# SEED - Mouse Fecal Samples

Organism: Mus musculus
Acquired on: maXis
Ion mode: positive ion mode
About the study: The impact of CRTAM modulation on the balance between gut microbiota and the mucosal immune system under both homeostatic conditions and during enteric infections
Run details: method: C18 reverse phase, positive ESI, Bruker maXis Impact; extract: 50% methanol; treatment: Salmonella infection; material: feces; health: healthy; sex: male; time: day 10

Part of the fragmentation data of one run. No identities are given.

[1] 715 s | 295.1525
mz,intensity
90.9781,100
158.9646,38
179.0673,31
237.1119,26
226.9523,9
235.0923,8
123.0453,7
236.0986,5
195.0991,5

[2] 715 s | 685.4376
mz,intensity
685.4366,100
226.9532,9
216.9240,5
158.9648,4
218.9204,3
683.6244,3
343.2282,2
683.3054,1
82.9467,1
683.4363,1
682.4131,1

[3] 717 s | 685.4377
mz,intensity
685.4373,100
216.9245,9
226.9523,8
158.9656,4
343.2249,2
218.9211,2
223.0941,2
137.0585,2
683.6381,2
683.3948,2
342.0284,2
200.9549,1

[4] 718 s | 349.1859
mz,intensity
349.1848,100
293.1365,10
235.0949,7
291.1582,6
193.0837,4
347.1998,4
223.0935,4
347.1638,3

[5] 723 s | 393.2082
mz,intensity
393.2108,100
90.9772,22
391.1978,10
226.9541,9
335.1834,8
158.9649,7
193.0829,6
221.1184,5
195.0995,5
